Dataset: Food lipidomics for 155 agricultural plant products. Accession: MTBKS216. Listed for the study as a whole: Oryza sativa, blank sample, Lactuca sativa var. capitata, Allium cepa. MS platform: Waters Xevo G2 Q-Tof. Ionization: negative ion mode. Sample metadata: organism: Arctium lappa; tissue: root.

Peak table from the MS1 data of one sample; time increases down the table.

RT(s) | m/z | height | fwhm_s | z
164 | 324.7130 | 1.6e2 | 5 | -
164 | 187.8630 | 4.4e2 | 4 | -
164 | 134.8639 | 3.5e2 | 3 | -
165 | 164.8335 | 1.5e2 | 2 | -
166 | 672.4663 | 4.9e2 | 2 | -
166 | 255.8225 | 3.0e2 | 2 | -
166 | 106.0382 | 1.8e2 | 2 | -
166 | 142.8829 | 1.6e2 | 2 | -
166 | 141.8704 | 1.9e2 | 1 | -
166 | 162.8368 | 4.6e2 | 3 | -
167 | 143.8634 | 1.6e2 | 3 | -
168 | 189.8607 | 1.5e2 | 1 | -
168 | 697.4775 | 3.5e2 | 1 | -
168 | 696.4788 | 3.3e2 | 2 | -
168 | 694.4558 | 2.7e2 | 3 | -
168 | 320.7193 | 2.6e2 | 3 | -
168 | 693.4407 | 4.5e2 | 2 | 1
169 | 199.8042 | 3.4e2 | 4 | -
169 | 137.0101 | 1.8e2 | 1 | -
170 | 195.8100 | 5.4e2 | 5 | -
170 | 221.8420 | 4.8e2 | 5 | -
170 | 142.8777 | 1.6e2 | 3 | -
170 | 219.8439 | 4.8e2 | 6 | -
170 | 672.4687 | 3.8e2 | 1 | -
170 | 106.0426 | 1.5e2 | 2 | -
171 | 162.8388 | 3.8e2 | 4 | -
171 | 160.8403 | 5.2e2 | 1 | -
171 | 322.7130 | 2.5e2 | 2 | -
171 | 137.0097 | 1.4e2 | 1 | -
172 | 144.8786 | 2.9e2 | 2 | -
172 | 106.0388 | 1.5e2 | 2 | -
172 | 672.4605 | 4.0e2 | 2 | -
172 | 320.7102 | 2.6e2 | 6 | -
172 | 696.4639 | 4.4e2 | 4 | 1
173 | 257.8210 | 2.5e2 | 2 | -
173 | 195.8178 | 2.5e2 | 2 | -
173 | 160.8426 | 3.9e2 | 4 | -
173 | 124.0551 | 3.0e2 | 2 | -
173 | 189.8605 | 2.0e2 | 2 | -
174 | 691.4353 | 1.9e2 | 5 | -
174 | 255.8244 | 3.2e2 | 3 | -
174 | 693.4531 | 4.2e2 | 2 | -
174 | 132.8693 | 3.9e2 | 3 | -
174 | 164.8342 | 1.6e2 | 3 | -
175 | 221.8457 | 4.1e2 | 2 | -
175 | 148.0517 | 2.0e2 | 4 | -
175 | 769.4169 | 1.9e2 | 2 | -
176 | 849.4999 | 4.1e2 | 2 | -
176 | 144.8809 | 2.9e2 | 1 | -
176 | 195.8073 | 4.4e2 | 3 | -
176 | 195.8118 | 4.4e2 | 3 | -
176 | 221.8413 | 3.8e2 | 2 | -
177 | 834.5492 | 1.4e2 | 2 | -
177 | 694.4543 | 2.6e2 | 1 | -
177 | 669.4456 | 2.5e2 | 5 | -
177 | 850.5190 | 2.4e2 | 3 | -
177 | 134.8670 | 3.0e2 | 4 | -
178 | 255.8251 | 2.0e2 | 2 | -
178 | 673.4890 | 1.5e2 | 3 | -
178 | 322.7134 | 3.0e2 | 3 | -
178 | 144.8818 | 2.6e2 | 1 | -
178 | 189.8589 | 1.9e2 | 2 | -
178 | 281.2498 | 3.1e2 | 1 | -
179 | 142.8833 | 2.4e2 | 3 | -
179 | 670.4492 | 2.1e2 | 3 | -
179 | 164.8385 | 2.0e2 | 1 | -
179 | 187.8607 | 3.7e2 | 1 | -
180 | 162.8382 | 5.1e2 | 8 | -
180 | 109.0412 | 4.8e2 | 4 | -
180 | 669.4503 | 4.5e2 | 2 | -
180 | 672.4684 | 3.8e2 | 3 | -
180 | 322.7204 | 2.3e2 | 2 | -
180 | 195.8114 | 5.4e2 | 4 | -
180 | 197.8110 | 4.2e2 | 2 | -
181 | 144.8845 | 2.2e2 | 2 | -
181 | 160.8415 | 3.7e2 | 2 | -
181 | 673.4878 | 3.3e2 | 1 | -
181 | 141.8708 | 1.4e2 | 1 | -
182 | 697.4720 | 4.2e2 | 2 | -
182 | 257.8239 | 1.8e2 | 3 | -
182 | 791.3986 | 1.7e2 | 1 | -
182 | 109.0370 | 3.7e2 | 2 | -
182 | 696.4607 | 3.3e2 | 2 | -
182 | 255.8190 | 1.9e2 | 1 | -
183 | 694.4494 | 4.0e2 | 2 | -
183 | 144.8814 | 2.8e2 | 5 | -
183 | 122.0365 | 1.7e2 | 2 | -
184 | 162.8352 | 2.5e2 | 2 | -
184 | 187.8568 | 3.5e2 | 4 | -
184 | 263.8879 | 1.9e2 | 2 | -
185 | 162.8395 | 3.8e2 | 2 | -
185 | 132.8644 | 3.1e2 | 1 | -
185 | 106.0378 | 2.5e2 | 1 | -
186 | 255.8204 | 2.7e2 | 4 | -
186 | 697.4757 | 2.3e2 | 3 | -
186 | 849.5162 | 2.2e2 | 1 | -
186 | 141.8679 | 1.6e2 | 2 | -
186 | 673.4717 | 2.0e2 | 5 | -
186 | 124.0482 | 1.4e2 | 4 | -
186 | 320.7130 | 4.1e2 | 2 | -
186 | 744.4861 | 1.8e2 | 2 | -
186 | 219.8408 | 4.9e2 | 1 | -
186 | 221.8407 | 4.3e2 | 3 | -
187 | 672.4702 | 3.1e2 | 3 | -
187 | 670.4587 | 1.6e2 | 2 | -
187 | 322.7062 | 3.8e2 | 2 | -
187 | 187.8581 | 2.8e2 | 1 | -
187 | 791.4241 | 3.4e2 | 2 | -
187 | 734.4734 | 2.0e2 | 1 | -
188 | 842.5500 | 1.9e2 | 3 | -
188 | 160.8402 | 4.5e2 | 6 | -
188 | 697.4626 | 3.2e2 | 3 | -
189 | 164.8330 | 2.6e2 | 2 | -
189 | 180.9209 | 1.7e2 | 1 | -
189 | 754.4972 | 2.4e2 | 1 | -
189 | 130.0360 | 1.4e2 | 3 | -
189 | 221.8417 | 3.1e2 | 2 | -
189 | 137.0059 | 1.7e2 | 1 | -
189 | 620.4160 | 3.5e2 | 2 | -
189 | 669.4601 | 2.3e2 | 2 | -
190 | 197.8070 | 4.9e2 | 2 | -
190 | 195.8083 | 4.6e2 | 12 | -
190 | 609.3942 | 3.7e2 | 1 | -
190 | 697.4759 | 3.4e2 | 2 | -
190 | 219.8490 | 3.1e2 | 3 | -
190 | 610.3890 | 1.8e2 | 2 | -
190 | 673.4688 | 1.5e2 | 1 | -
190 | 121.0318 | 2.1e2 | 3 | -
190 | 187.8574 | 1.8e2 | 6 | -
191 | 840.5373 | 1.9e2 | 2 | -
191 | 734.4646 | 1.9e2 | 2 | -
191 | 122.0348 | 2.2e2 | 2 | -
191 | 694.4523 | 4.0e2 | 3 | -
191 | 162.8381 | 3.5e2 | 4 | -
191 | 327.2884 | 2.2e2 | 3 | -
191 | 791.3888 | 1.9e2 | 3 | -
191 | 793.4318 | 1.7e2 | 3 | -
192 | 693.4573 | 4.8e2 | 3 | -
192 | 957.4251 | 2.5e2 | 1 | -
192 | 144.8775 | 2.4e2 | 4 | -
192 | 816.5307 | 1.8e2 | 2 | -
192 | 752.4767 | 1.9e2 | 1 | -
193 | 143.8639 | 2.0e2 | 3 | -
193 | 197.8089 | 4.9e2 | 3 | -
193 | 669.4473 | 3.8e2 | 1 | 1
193 | 136.0474 | 1.9e2 | 2 | -
193 | 106.0379 | 1.6e2 | 3 | -
193 | 150.0612 | 1.9e2 | 1 | -
193 | 219.8464 | 4.5e2 | 3 | -
193 | 673.4712 | 2.2e2 | 3 | -
194 | 855.4956 | 2.9e2 | 1 | -
194 | 123.0530 | 2.5e2 | 2 | -
194 | 951.4389 | 1.9e2 | 1 | -
194 | 259.8192 | 1.5e2 | 2 | -
194 | 255.8183 | 3.4e2 | 1 | -
194 | 672.4634 | 3.3e2 | 4 | -
194 | 835.5474 | 2.2e2 | 1 | -
194 | 791.4296 | 1.7e2 | 1 | -
194 | 143.8655 | 1.7e2 | 1 | -
195 | 322.7178 | 3.2e2 | 2 | -
195 | 221.8379 | 1.9e2 | 3 | -
195 | 137.0086 | 1.7e2 | 2 | -
195 | 169.8741 | 1.6e2 | 1 | -
195 | 142.8801 | 5.3e2 | 1 | -
195 | 624.4155 | 2.3e2 | 2 | -
195 | 670.4486 | 2.1e2 | 2 | -
196 | 124.0512 | 1.5e2 | 2 | -
196 | 693.4519 | 5.3e2 | 2 | -
196 | 694.4563 | 3.9e2 | 1 | -
196 | 123.0499 | 2.1e2 | 2 | -
196 | 141.8696 | 1.9e2 | 3 | -
196 | 624.4305 | 3.4e2 | 1 | -
197 | 610.3912 | 3.4e2 | 3 | -
197 | 697.4772 | 2.9e2 | 2 | -
197 | 139.0034 | 2.5e2 | 1 | -
197 | 791.4161 | 1.7e2 | 3 | -
197 | 769.4448 | 1.6e2 | 2 | -
197 | 794.4468 | 2.4e2 | 2 | -
197 | 320.7140 | 3.5e2 | 2 | -
197 | 137.0038 | 1.9e2 | 3 | -
198 | 611.3913 | 3.9e2 | 3 | 1
198 | 670.4583 | 2.5e2 | 1 | -
198 | 144.8777 | 3.2e2 | 2 | -
198 | 255.8204 | 2.2e2 | 1 | -
198 | 835.4559 | 1.7e2 | 2 | -
199 | 112.9982 | 1.4e2 | 1 | -
199 | 730.4977 | 4.4e2 | 4 | -
199 | 818.5514 | 2.2e2 | 4 | -
199 | 672.4727 | 5.1e2 | 2 | -
199 | 106.0389 | 2.7e2 | 1 | -
199 | 182.8321 | 2.2e2 | 2 | -
199 | 141.8615 | 2.2e2 | 1 | -
199 | 322.7118 | 2.2e2 | 2 | -
200 | 728.4795 | 3.8e2 | 3 | -
200 | 669.4499 | 4.5e2 | 4 | -
200 | 221.8428 | 3.2e2 | 1 | -
200 | 696.4743 | 4.2e2 | 2 | -
200 | 829.4761 | 3.3e2 | 1 | -
200 | 121.0411 | 1.5e2 | 2 | -
200 | 160.8400 | 3.9e2 | 3 | -
200 | 134.8635 | 2.7e2 | 2 | -
200 | 162.8358 | 2.6e2 | 9 | -
201 | 136.0477 | 1.6e2 | 3 | -
201 | 322.7158 | 2.8e2 | 2 | -
201 | 167.8721 | 2.0e2 | 3 | -
201 | 168.9856 | 1.6e2 | 2 | -
201 | 801.4804 | 2.2e2 | 5 | -
202 | 673.4653 | 1.5e2 | 4 | -
203 | 638.4250 | 4.4e2 | 6 | -
203 | 635.4591 | 3.4e2 | 4 | -
204 | 707.4453 | 3.4e2 | 3 | -
205 | 194.9227 | 2.8e2 | 4 | -
205 | 769.4449 | 1.6e2 | 5 | -
207 | 195.8078 | 3.7e2 | 3 | -
207 | 818.5001 | 3.1e2 | 3 | -
207 | 673.4798 | 2.0e2 | 2 | -
207 | 197.8061 | 5.1e2 | 4 | -
207 | 843.5046 | 3.2e2 | 3 | -
207 | 160.8416 | 2.5e2 | 3 | -
208 | 858.4626 | 2.6e2 | 2 | -
208 | 823.4973 | 2.0e2 | 3 | -
208 | 796.4639 | 1.8e2 | 2 | -
208 | 134.0391 | 1.5e2 | 3 | -
210 | 767.4894 | 5.4e2 | 2 | -
210 | 623.4523 | 3.0e2 | 3 | -
210 | 322.7125 | 2.0e2 | 4 | -
210 | 1052.5887 | 1.6e2 | 3 | -
210 | 936.5877 | 4.6e2 | 4 | -
211 | 1035.5244 | 4.7e2 | 5 | -
213 | 322.7073 | 1.7e2 | 6 | -
214 | 136.0513 | 3.5e2 | 5 | -
214 | 955.4809 | 4.0e2 | 3 | -
214 | 691.4313 | 2.1e2 | 11 | -
215 | 861.5372 | 2.3e2 | 5 | -
216 | 874.4929 | 4.6e2 | 5 | 1
216 | 694.4458 | 2.4e2 | 7 | -
216 | 813.4921 | 2.1e2 | 3 | -
216 | 1159.8772 | 2.1e2 | 4 | -
219 | 890.4954 | 2.4e2 | 6 | -
219 | 770.5081 | 3.1e2 | 4 | -
219 | 894.4082 | 2.2e2 | 6 | -
219 | 841.4676 | 1.9e2 | 3 | -
219 | 832.4984 | 1.8e2 | 3 | -
220 | 669.4503 | 4.7e2 | 8 | -
220 | 672.4661 | 3.2e2 | 7 | -
220 | 324.7058 | 1.8e2 | 3 | -
221 | 810.5375 | 2.4e2 | 5 | -
221 | 710.4651 | 2.2e2 | 5 | 1
221 | 806.4342 | 3.9e2 | 3 | -
221 | 485.2776 | 2.4e2 | 5 | -
222 | 1567.0797 | 3.7e2 | 4 | -
222 | 144.8801 | 2.4e2 | 13 | -
222 | 1578.0005 | 1.6e2 | 3 | -
222 | 838.5179 | 3.1e2 | 3 | -
222 | 134.0330 | 1.6e2 | 5 | -
223 | 902.5075 | 3.5e2 | 3 | -
223 | 833.7878 | 2.1e2 | 3 | -
223 | 978.4066 | 2.1e2 | 6 | -
223 | 694.4452 | 1.9e2 | 10 | -
223 | 798.5255 | 4.1e2 | 4 | -
223 | 571.4363 | 2.2e2 | 10 | -
225 | 837.5363 | 5.2e2 | 9 | -
225 | 861.5336 | 2.3e2 | 4 | -
225 | 843.4956 | 1.7e2 | 5 | -
226 | 838.5431 | 5.4e2 | 6 | -
229 | 765.5367 | 5.0e2 | 9 | -
229 | 814.5138 | 4.2e2 | 5 | -
229 | 748.5093 | 3.3e2 | 7 | -
229 | 1483.0068 | 2.6e2 | 5 | -
229 | 144.8764 | 2.2e2 | 7 | -
230 | 1474.0031 | 3.9e2 | 8 | -
230 | 804.4785 | 1.9e2 | 5 | -
231 | 816.5193 | 3.3e2 | 10 | -
231 | 892.5383 | 2.6e2 | 11 | -
232 | 815.5057 | 4.8e2 | 10 | -
232 | 320.7070 | 1.4e2 | 9 | -
234 | 768.5398 | 3.8e2 | 9 | -
234 | 894.4030 | 2.3e2 | 4 | -
234 | 1037.5896 | 1.9e2 | 5 | -
234 | 802.5816 | 1.4e2 | 5 | -
235 | 799.5501 | 4.7e2 | 4 | -
235 | 697.4789 | 3.1e2 | 16 | -
235 | 807.4609 | 2.1e2 | 2 | -
235 | 841.5350 | 4.4e2 | 7 | -
235 | 764.5434 | 4.3e2 | 9 | -
235 | 693.4600 | 3.9e2 | 12 | -
235 | 786.5451 | 3.1e2 | 3 | -
235 | 893.5191 | 2.6e2 | 11 | -
235 | 818.5499 | 2.9e2 | 6 | -
235 | 106.0431 | 1.6e2 | 5 | -
236 | 758.4929 | 5.2e2 | 5 | 1
236 | 852.5166 | 4.4e2 | 7 | -
236 | 695.4616 | 4.9e2 | 3 | -
236 | 790.5192 | 4.2e2 | 7 | -
236 | 868.5383 | 3.9e2 | 2 | -
236 | 838.5576 | 3.8e2 | 4 | -
236 | 723.5242 | 2.4e2 | 4 | -
236 | 792.5132 | 2.2e2 | 4 | -
236 | 691.4270 | 2.2e2 | 9 | -
236 | 144.8815 | 1.5e2 | 5 | -
237 | 817.5446 | 5.2e2 | 3 | -
237 | 764.5024 | 2.7e2 | 5 | -
237 | 870.5529 | 2.4e2 | 10 | -
237 | 150.0665 | 1.9e2 | 4 | -
237 | 684.4766 | 1.8e2 | 7 | -
237 | 1469.0280 | 4.1e2 | 6 | 1
237 | 830.5630 | 1.4e2 | 10 | -
239 | 1426.9931 | 2.5e2 | 8 | -
239 | 137.0077 | 2.1e2 | 10 | -
240 | 1453.0017 | 4.9e2 | 7 | -
240 | 748.5078 | 3.2e2 | 4 | -
242 | 747.5169 | 5.1e2 | 7 | -
242 | 863.5679 | 1.7e2 | 5 | -
244 | 951.5713 | 5.4e2 | 4 | -
244 | 952.5881 | 3.9e2 | 5 | -
244 | 1598.1193 | 1.7e2 | 8 | -
245 | 844.5424 | 2.5e2 | 4 | 1
245 | 588.4634 | 1.7e2 | 5 | -
245 | 806.5112 | 1.7e2 | 7 | -
246 | 123.0568 | 1.4e2 | 4 | -
247 | 695.4609 | 5.3e2 | 5 | -
247 | 818.5316 | 3.6e2 | 7 | -
247 | 895.5510 | 2.4e2 | 4 | -
247 | 834.5045 | 2.1e2 | 3 | -
247 | 136.0525 | 1.6e2 | 12 | -
248 | 833.5296 | 3.4e2 | 4 | -
248 | 672.4765 | 2.5e2 | 12 | 1
248 | 853.5763 | 1.8e2 | 5 | -
248 | 822.5291 | 2.0e2 | 5 | -
249 | 846.5680 | 1.8e2 | 2 | -
249 | 819.5348 | 5.2e2 | 9 | -
249 | 794.5287 | 3.9e2 | 4 | -
249 | 712.4939 | 3.2e2 | 3 | -
249 | 694.4490 | 1.5e2 | 8 | -
250 | 1560.1139 | 5.3e2 | 9 | -
250 | 1572.0572 | 2.2e2 | 5 | -
250 | 1562.0831 | 2.0e2 | 6 | -
250 | 1497.0665 | 1.9e2 | 5 | -
251 | 823.5489 | 4.9e2 | 3 | -
251 | 1494.0478 | 2.5e2 | 5 | 1
251 | 123.0597 | 1.7e2 | 4 | -
253 | 685.4533 | 2.2e2 | 6 | -
254 | 824.5381 | 5.4e2 | 9 | -
254 | 841.5804 | 3.6e2 | 13 | -
254 | 758.5019 | 2.6e2 | 7 | -
255 | 1561.1147 | 5.4e2 | 9 | -
255 | 830.5716 | 2.5e2 | 5 | -
257 | 842.5784 | 2.9e2 | 5 | -
257 | 1498.0843 | 2.5e2 | 6 | -
257 | 782.5013 | 3.6e2 | 4 | 1
257 | 182.8386 | 1.6e2 | 6 | -
258 | 855.5316 | 4.6e2 | 5 | -
258 | 808.5504 | 2.7e2 | 3 | -
258 | 738.5098 | 2.5e2 | 9 | -
258 | 739.4972 | 2.3e2 | 3 | -
258 | 860.5075 | 2.3e2 | 3 | -
259 | 871.5442 | 3.8e2 | 5 | -
260 | 833.5264 | 3.9e2 | 5 | 1
260 | 845.5661 | 3.4e2 | 3 | -
260 | 880.5248 | 2.7e2 | 5 | -
260 | 187.9421 | 2.5e2 | 3 | -
260 | 697.4835 | 2.3e2 | 5 | -
260 | 782.4798 | 5.4e2 | 4 | -
260 | 647.4396 | 3.7e2 | 5 | -
260 | 485.2830 | 1.8e2 | 3 | -
260 | 795.5204 | 3.1e2 | 3 | -
260 | 160.8443 | 2.5e2 | 3 | -
260 | 767.5246 | 2.0e2 | 4 | -
261 | 843.5493 | 4.1e2 | 2 | -
261 | 842.5972 | 2.3e2 | 4 | -
261 | 791.4124 | 1.6e2 | 2 | -
261 | 1429.0139 | 1.4e2 | 5 | -
261 | 846.5828 | 2.8e2 | 6 | -
261 | 137.0064 | 1.9e2 | 1 | -
262 | 197.8115 | 2.6e2 | 4 | -
262 | 791.5346 | 2.9e2 | 2 | -
262 | 106.0391 | 2.2e2 | 2 | -
262 | 786.6046 | 1.4e2 | 3 | -
263 | 694.4495 | 3.4e2 | 4 | -
263 | 130.0395 | 3.2e2 | 1 | -
263 | 878.5150 | 1.4e2 | 2 | -
263 | 766.5482 | 5.3e2 | 2 | -
263 | 109.0424 | 5.2e2 | 4 | -
263 | 840.5687 | 2.4e2 | 2 | -
263 | 812.5331 | 1.5e2 | 1 | -
263 | 880.5413 | 2.7e2 | 4 | -
263 | 144.8843 | 2.2e2 | 6 | -
263 | 136.0501 | 1.4e2 | 4 | -
263 | 789.5276 | 5.2e2 | 4 | -
263 | 852.5123 | 2.1e2 | 3 | -
264 | 697.4787 | 3.5e2 | 1 | -
264 | 844.5668 | 3.4e2 | 2 | -
264 | 832.6134 | 2.3e2 | 1 | -
264 | 195.8113 | 1.7e2 | 3 | -
264 | 769.4418 | 1.5e2 | 4 | -
264 | 790.5459 | 3.5e2 | 2 | -
264 | 137.0087 | 2.0e2 | 2 | -
264 | 855.5286 | 3.1e2 | 1 | -
264 | 808.5396 | 1.4e2 | 3 | -
264 | 199.8034 | 1.4e2 | 2 | -
